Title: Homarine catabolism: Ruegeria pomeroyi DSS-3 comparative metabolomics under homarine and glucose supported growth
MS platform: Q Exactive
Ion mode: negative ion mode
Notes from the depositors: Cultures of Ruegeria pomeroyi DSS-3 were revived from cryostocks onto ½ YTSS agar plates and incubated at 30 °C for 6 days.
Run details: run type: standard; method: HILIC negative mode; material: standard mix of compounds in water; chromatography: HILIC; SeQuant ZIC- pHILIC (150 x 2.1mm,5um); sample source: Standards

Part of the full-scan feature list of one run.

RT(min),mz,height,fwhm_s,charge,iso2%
9.48,172.0620,4.5e4,8,-,-
9.49,61.0172,2.3e5,9,-,-
9.49,557.0793,1.6e5,22,-,-
9.49,143.0533,7.6e4,13,-,-
9.49,192.9108,5.7e4,19,-,-
9.49,129.0294,4.8e4,7,-,-
9.51,385.1098,1.6e5,22,-,-
9.51,412.0040,1.5e5,18,-,-
9.51,94.9305,6.1e4,9,-,-
9.51,290.9848,5.4e4,14,-,-
9.51,88.9868,5.1e4,6,-,-
9.51,221.1543,4.7e4,19,-,-
9.52,61.0170,3.2e5,16,-,-
9.54,61.0095,5.1e4,13,-,-
9.55,169.0976,4.2e4,15,-,-
9.55,129.0547,3.6e4,6,-,-
9.57,208.9341,1.5e5,91,-,-
9.57,405.0962,1.1e5,14,-,-
9.57,229.0716,5.9e4,14,-,-
9.60,115.0025,1.9e5,36,-,-
9.60,168.0494,7.2e4,36,-,-
9.60,294.8883,6.5e4,41,-,-
9.60,274.8810,4.1e4,6,-,-
9.61,218.0486,5.6e4,7,-,-
9.63,286.9120,1.1e5,23,-,-
9.63,115.0056,5.6e4,30,-,-
9.63,174.0586,5.2e4,9,-,-
9.63,87.0187,3.9e4,10,-,-
9.64,146.0714,1.7e5,9,-,-
9.64,370.8686,1.7e5,24,-,-
9.64,94.9966,3.7e4,11,-,-
9.67,118.0497,3.8e5,5,-,-
9.67,65.0132,3.3e5,7,-,-
9.67,92.0242,2.8e5,12,-,-
9.67,136.0506,2.2e5,6,-,-
9.67,134.0713,7.0e4,19,-,-
9.67,156.9956,6.0e4,39,-,-
9.67,113.0345,5.9e4,22,-,-
9.71,194.9392,2.2e5,20,-,-
9.71,350.8611,4.2e4,6,-,-
9.71,173.9610,4.0e4,12,-,-
9.72,210.9312,7.8e4,51,-,-
9.72,72.9918,4.4e4,16,-,-
9.72,283.6374,3.9e4,38,-,-
9.72,129.0546,3.8e4,10,-,-
9.74,332.8840,5.3e4,17,-,-
9.75,175.0616,9.5e4,7,-,-
9.75,96.9684,5.6e4,27,-,-
9.75,164.0457,4.7e4,8,-,-
9.75,216.0886,4.7e4,6,-,-
9.75,227.2013,4.3e4,29,-,-
9.75,148.1121,3.1e4,6,-,-
9.77,163.0617,1.9e5,8,-,-
9.77,107.0432,1.6e5,14,-,-
9.77,61.0022,1.0e5,7,-,-
9.77,173.0823,8.2e4,15,-,-
9.77,67.0289,6.8e4,8,-,-
9.77,90.0085,6.5e4,21,-,-
9.77,190.0728,4.8e4,9,-,-
9.77,135.0553,4.4e4,6,-,-
9.77,116.0342,4.2e4,17,-,-
9.78,124.0505,1.4e5,6,-,-
9.78,93.0082,7.1e4,12,-,-
9.78,119.0604,5.9e4,5,-,-
9.78,140.0456,4.0e4,6,-,-
9.80,369.9935,1.4e5,10,-,-
9.80,149.0459,9.1e4,31,-,-
9.80,78.9730,4.8e4,8,-,-
9.80,218.9630,3.9e4,7,-,-
9.80,135.0302,3.7e4,5,-,-
9.81,226.8434,5.4e4,14,-,-
9.81,152.0344,3.7e4,8,-,-
9.81,94.9965,3.5e4,8,-,-
9.83,112.0141,3.1e4,7,-,-
9.85,158.0714,4.1e4,13,-,-
9.85,108.0385,4.1e4,13,-,-
9.85,335.0221,3.9e4,16,-,-
9.85,88.9868,3.4e4,13,-,-
9.86,292.0162,3.7e5,18,-,-
9.86,82.0479,5.3e4,17,-,-
9.88,164.0343,4.2e4,6,-,-
9.89,61.0359,1.0e5,66,-,-
9.89,239.1400,7.0e4,65,-,-
9.89,146.0450,5.3e4,9,-,-
9.89,123.9065,4.5e4,51,-,-
9.91,61.0167,1.8e5,5,-,-
9.91,61.0259,5.1e4,26,-,-
9.91,293.0161,4.2e4,14,-,-
9.92,143.5554,2.7e5,28,-,-
9.92,169.0499,5.7e4,22,-,-
9.92,221.1544,4.5e4,5,-,-
9.94,240.0487,1.5e5,14,-,-
9.94,219.0700,6.3e4,10,-,-
9.94,99.0075,6.1e4,40,-,-
9.94,361.0264,5.6e4,18,-,-
9.95,130.0400,2.7e5,4,-,-
9.95,131.0353,2.4e5,5,-,-
9.95,171.0669,2.4e5,5,-,-
9.95,133.0509,2.2e5,5,-,-
9.95,159.0667,2.1e5,4,-,-
9.95,157.0511,2.0e5,5,-,-
9.95,147.0667,1.6e5,5,-,-
9.95,186.0778,1.6e5,5,-,-
9.95,175.0617,1.5e5,5,-,-
9.95,162.0665,1.3e5,7,-,-
9.95,93.0082,1.1e5,6,-,-
9.95,198.0779,7.9e4,9,-,-
9.95,146.0350,6.2e4,24,-,-
9.95,188.0924,4.0e4,21,-,-
9.97,72.0079,6.2e4,34,-,-
9.97,196.9030,3.8e4,7,-,-
9.98,188.0639,1.6e5,27,-,-
9.98,470.0094,8.2e4,28,-,-
10.00,214.0808,1.2e5,8,-,-
10.00,112.0141,5.3e4,7,-,-
10.00,61.0263,4.9e4,7,-,-
10.00,114.0548,3.6e4,7,-,-
10.02,143.0704,1.3e5,28,-,-
10.02,392.0323,1.0e5,28,-,-
10.02,288.9092,4.1e4,9,-,-
10.06,222.0979,1.5e5,15,-,-
10.06,214.0802,1.2e5,29,-,-
10.06,231.0872,6.0e4,15,-,-
10.08,171.1382,7.8e4,7,-,-
10.08,408.1367,4.5e4,9,-,-
10.09,89.0232,2.9e5,38,-,-
10.09,97.0031,8.1e4,13,-,-
10.09,200.0562,6.7e4,33,-,-
10.09,502.0360,5.1e4,12,-,-
10.09,82.0479,4.7e4,24,-,-
10.09,116.0242,3.9e4,6,-,-
10.09,206.1028,3.7e4,11,-,-
10.09,160.0508,3.6e4,4,-,-
10.11,250.0931,2.7e5,28,-,-
10.12,114.0297,7.5e4,16,-,-
10.15,144.1020,1.3e5,12,-,-
10.15,96.0555,7.4e4,30,-,-
10.15,473.2822,4.2e4,12,-,-
10.15,164.0821,3.5e4,8,-,-
10.17,118.0399,2.4e5,7,-,-
10.17,157.0510,2.0e5,13,-,-
10.17,141.0547,1.3e5,19,-,-
10.17,424.0585,1.0e5,21,-,-
10.17,172.0621,8.4e4,10,-,-
10.17,198.0779,8.0e4,11,-,-
10.17,90.0085,7.2e4,17,-,-
10.18,95.9750,1.8e5,141,-,-
10.18,115.0389,6.3e4,49,-,-
10.18,290.1250,6.3e4,26,-,-
10.18,164.0344,4.8e4,16,-,-
10.18,129.0546,4.1e4,17,-,-
10.20,107.0239,1.2e5,26,-,-
10.20,108.0191,1.0e5,17,-,-
10.20,123.0188,4.3e4,7,-,-
10.20,116.0705,4.1e4,7,-,-
10.23,289.1237,4.2e5,27,-,-
10.23,119.0239,3.9e4,9,-,-
10.24,310.1022,1.4e5,34,-,-
10.24,134.0713,7.0e4,37,-,-
10.24,201.0399,6.5e4,29,-,-
10.24,135.0302,6.2e4,15,-,-
10.24,87.0188,4.6e4,19,-,-
10.24,325.1840,4.3e4,7,-,-
10.24,138.0298,4.0e4,12,-,-
10.27,155.0341,1.2e5,30,-,-
10.27,143.0341,6.2e4,6,-,-
10.27,108.0555,5.7e4,24,-,-
10.27,328.9226,4.6e4,6,-,-
10.27,188.0924,4.1e4,6,-,-
10.29,137.0234,2.5e5,27,-,-
10.29,111.0440,1.3e5,14,-,-
10.29,173.9609,3.6e4,15,-,-
10.30,195.0270,5.4e4,12,-,-
10.30,78.9731,4.6e4,13,-,-
10.30,116.0342,4.0e4,6,-,-
10.30,99.0439,3.9e4,6,-,-
10.30,128.0092,3.7e4,18,-,-
10.32,121.0284,1.5e5,77,-,-
10.32,424.9882,1.2e5,18,-,-
10.32,160.0507,5.3e4,14,-,-
10.32,140.0455,3.3e4,8,-,-
10.33,165.0185,3.5e5,19,-,-
10.33,227.2012,4.5e4,18,-,-
10.33,288.9090,4.0e4,14,-,-
10.35,61.0358,1.2e5,22,-,-
10.35,348.0119,8.1e4,16,-,-
10.35,61.0259,6.7e4,41,-,-
10.35,117.0910,5.6e4,54,-,-
10.37,61.0042,5.7e4,19,-,-
10.38,61.0171,3.4e5,10,-,-
10.38,336.8985,4.1e4,7,-,-
10.38,192.9109,3.8e4,7,-,-
10.38,129.0295,3.6e4,12,-,-
10.40,84.0191,5.7e4,9,-,-
10.41,177.0333,4.0e4,7,-,-
10.43,198.0779,6.8e4,9,-,-
10.43,172.0622,6.1e4,8,-,-
10.45,65.0132,3.2e5,12,-,-
10.45,202.0726,5.3e4,25,-,-
10.45,129.0546,3.9e4,6,-,-
10.45,146.0451,3.4e4,8,-,-
10.46,123.9002,6.7e4,9,-,-
10.46,332.8840,5.6e4,13,-,-
10.46,82.0479,5.1e4,17,-,-
10.48,113.0596,5.3e4,8,-,-
10.49,94.9303,6.5e4,11,-,-
10.52,98.0235,2.3e5,21,-,-
10.52,213.0736,1.6e5,9,-,-
10.52,150.0664,1.4e5,14,-,-
10.52,100.0392,1.1e5,24,-,-
10.52,218.9630,5.4e4,25,-,-
10.52,473.2823,5.2e4,18,-,-
10.52,133.0590,4.8e4,7,-,-
10.52,143.0340,4.8e4,12,-,-
10.52,146.0350,4.6e4,17,-,-
10.54,61.0006,3.1e5,68,-,-
10.54,355.0549,1.7e5,34,-,-
10.54,96.0078,9.2e4,16,-,-
10.54,112.0141,4.8e4,22,-,-
10.54,112.0392,4.5e4,11,-,-
10.54,94.9623,3.9e4,10,-,-
10.54,69.0082,3.7e4,8,-,-
10.56,123.9008,1.0e5,9,-,-
10.56,108.0555,6.5e4,11,-,-
10.56,328.9223,6.2e4,14,-,-
10.57,185.0449,1.8e5,10,-,-
10.57,97.0647,1.4e5,18,-,-
10.57,250.9450,1.3e5,33,-,-
10.57,161.0450,8.5e4,17,-,-
10.57,135.0665,7.0e4,13,-,-
10.57,310.9119,6.1e4,30,-,-
10.59,67.0289,5.3e4,7,-,-
10.59,117.0910,5.2e4,26,-,-
10.60,61.0031,1.3e5,5,-,-
10.60,190.0728,5.0e4,18,-,-
10.62,61.0167,4.1e5,5,-,-
10.62,214.0805,1.4e5,20,-,-
10.62,115.0025,6.8e4,35,-,-
10.62,95.0278,4.1e4,4,-,-
10.63,134.0349,2.1e5,17,-,-
10.63,171.0668,1.7e5,9,-,-
10.63,108.0191,1.1e5,11,-,-
10.63,226.8407,5.6e4,55,-,-
10.63,175.9536,5.0e4,9,-,-
10.63,116.0243,4.8e4,8,-,-
10.63,88.9868,4.5e4,18,-,-
10.65,105.0446,2.6e5,9,-,-
10.65,131.0353,1.9e5,16,-,-
10.65,130.0400,1.9e5,8,-,-
10.65,159.0667,1.6e5,9,-,-
10.65,122.0348,1.3e5,30,-,-
10.65,144.0557,9.9e4,34,-,-
10.65,90.0085,8.4e4,5,-,-
10.65,173.0818,7.8e4,21,-,-
10.65,119.0240,7.5e4,7,-,-
10.65,89.0133,5.8e4,7,-,-
10.65,133.0397,4.5e4,17,-,-
10.65,129.0295,4.0e4,7,-,-
10.66,61.0095,5.3e4,23,-,-
10.66,87.0188,5.1e4,17,-,-
10.66,133.0589,5.0e4,7,-,-
10.68,176.0253,3.0e5,28,2,-
10.68,375.0415,1.4e5,29,-,-
10.68,473.2827,3.6e4,7,-,-
10.70,156.9956,4.6e4,31,-,-
10.70,549.0070,4.1e4,9,-,-
10.71,172.0620,5.9e4,7,-,-
10.71,391.1243,4.8e4,11,-,-
10.73,77.9683,2.1e5,318,-,-
10.73,235.9533,1.9e5,107,-,-
10.73,157.0510,1.3e5,10,-,-
10.73,210.0777,5.9e4,9,-,-
10.73,341.1088,5.2e4,6,-,-
10.73,173.9609,5.1e4,20,-,-
10.73,336.8984,4.9e4,5,-,-
10.73,162.0776,4.9e4,6,-,-
10.73,129.0546,4.1e4,10,-,-
10.74,312.8990,1.5e5,42,-,-
10.74,143.0452,8.9e4,33,-,-
10.77,114.0185,1.5e5,39,-,-
10.77,377.1450,3.6e4,9,-,-
10.79,78.9177,5.4e4,12,-,-
10.79,123.9426,4.1e4,7,-,-
10.79,132.0290,3.0e4,8,-,-
10.80,175.9536,4.2e4,7,-,-
10.83,96.0078,6.6e4,7,-,-
10.83,172.0065,6.0e4,10,-,-
10.83,191.0933,3.4e4,6,-,-
10.85,371.8682,5.1e4,37,-,-
10.85,98.0348,4.3e4,7,-,-
10.87,305.0114,2.1e5,22,-,-
10.87,239.1399,5.4e4,20,-,-
10.87,94.9303,4.6e4,18,-,-
10.88,304.0161,1.3e5,17,-,-
10.88,66.0085,1.3e5,13,-,-
10.88,134.0713,5.9e4,11,-,-
10.88,172.0621,4.6e4,7,-,-
10.88,166.0614,3.1e4,6,-,-
10.90,145.0510,3.2e5,7,-,-
10.90,319.0270,2.8e5,18,1,-
10.90,131.0352,1.9e5,6,-,-
10.90,130.0400,1.6e5,12,-,-
10.90,127.0502,1.5e5,26,-,-
10.90,382.9888,7.9e4,24,-,-
10.90,78.9730,4.7e4,8,-,-
10.90,116.0243,3.6e4,5,-,-
10.91,61.0167,2.9e5,6,-,-
10.91,61.0008,2.3e5,9,-,-
10.91,129.0295,6.4e4,11,-,-
10.91,165.0773,5.6e4,7,-,-
10.91,133.0396,4.8e4,5,-,-
10.91,202.0727,4.1e4,5,-,-
10.91,95.0276,4.0e4,10,-,-
10.93,113.0345,1.3e5,23,-,-
10.93,397.0043,1.1e5,17,-,-
10.93,67.0289,4.6e4,8,-,-
10.93,116.0341,4.5e4,7,-,-
10.93,135.0302,4.2e4,8,-,-
10.93,152.0344,4.2e4,6,-,-
10.94,167.0430,8.8e4,14,-,-
10.94,96.0554,6.2e4,21,-,-
10.94,210.0780,4.7e4,5,-,-
10.97,391.1247,5.1e4,8,-,-
10.97,80.9156,4.4e4,9,-,-
10.99,105.9348,5.2e4,10,-,-
10.99,129.0545,3.6e4,7,-,-
11.02,245.0865,3.3e5,17,-,-
11.02,473.2825,4.2e4,28,-,-
11.02,283.6373,3.5e4,14,-,-
11.03,343.0635,1.8e5,17,-,-
11.03,221.9991,1.1e5,17,-,-
11.03,383.0563,7.2e4,17,-,-
11.05,61.0007,2.9e5,12,-,-
11.05,263.0972,1.0e5,18,-,-
11.05,146.0714,7.6e4,51,-,-
11.08,90.0085,8.0e4,14,-,-
11.08,95.0278,5.4e4,4,-,-
11.08,99.0075,3.4e4,17,-,-
11.10,174.9612,1.4e5,113,-,-
11.11,203.0556,3.8e5,29,-,-
11.11,61.0166,3.3e5,6,-,-
11.11,61.0139,7.8e4,22,-,-
11.11,136.9356,6.7e4,94,-,-
11.13,115.0389,1.8e5,13,-,-
11.13,397.9883,1.2e5,16,-,-
11.13,134.9720,8.3e4,15,-,-
11.13,307.0800,8.3e4,26,-,-
11.13,199.1699,7.1e4,24,-,-
11.13,328.0586,4.1e4,13,-,-
11.13,95.9836,3.9e4,5,-,-
11.13,94.9966,3.9e4,7,-,-
11.13,215.0093,3.6e4,9,-,-
11.14,96.9836,2.5e5,187,-,-
11.14,156.9432,2.0e5,119,-,-
11.14,78.9656,1.9e5,156,-,-
11.14,284.2676,6.7e4,50,-,-
11.16,185.0449,1.5e5,26,-,-
11.16,105.9347,5.4e4,19,-,-
11.16,200.0562,5.2e4,20,-,-
11.16,78.9177,5.1e4,8,-,-
11.16,61.0263,4.4e4,16,-,-
11.16,94.9625,3.7e4,15,-,-
11.17,87.0188,5.1e4,18,-,-
11.19,74.9925,7.6e4,28,-,-
11.19,123.8999,7.1e4,54,-,-
11.19,67.0289,6.2e4,15,-,-
11.20,135.0666,5.2e4,13,-,-
11.20,112.0392,3.8e4,8,-,-
11.22,61.0173,1.3e5,7,-,-
11.22,157.0113,5.8e4,45,-,-
11.22,226.8388,5.3e4,25,-,-
11.22,161.0824,4.7e4,6,-,-
11.22,129.0546,3.3e4,6,-,-
11.23,61.0166,2.4e5,11,-,-
11.25,118.0399,2.3e5,13,-,-
11.25,242.0797,4.9e4,10,-,-
11.25,134.8642,3.8e4,6,-,-
11.25,166.0613,3.6e4,16,-,-
11.26,226.0482,8.7e4,12,-,-
11.26,135.0303,3.9e4,17,-,-
11.28,256.0954,2.9e5,12,-,-
11.28,197.0213,2.3e5,12,-,-
11.28,173.9610,6.0e4,15,-,-
11.28,115.0057,5.9e4,69,-,-
11.28,167.0567,3.1e4,11,-,-
11.29,148.0507,2.4e5,13,-,-
11.29,108.0555,8.3e4,46,-,-
11.29,134.0714,7.5e4,15,-,-
11.29,387.1653,6.9e4,9,-,-
11.29,192.9878,6.6e4,14,-,-
11.29,134.0461,6.4e4,46,-,-
11.29,160.0508,6.1e4,16,-,-
11.31,149.0458,1.0e5,5,-,-
11.31,302.1012,8.5e4,10,-,-
11.31,132.8668,4.5e4,23,-,-
11.31,112.0504,3.7e4,18,-,-
11.32,171.1382,4.8e4,7,-,-
11.34,128.0342,3.8e5,29,-,-
11.34,120.0556,2.9e5,22,-,-
11.34,121.0508,2.7e5,15,-,-
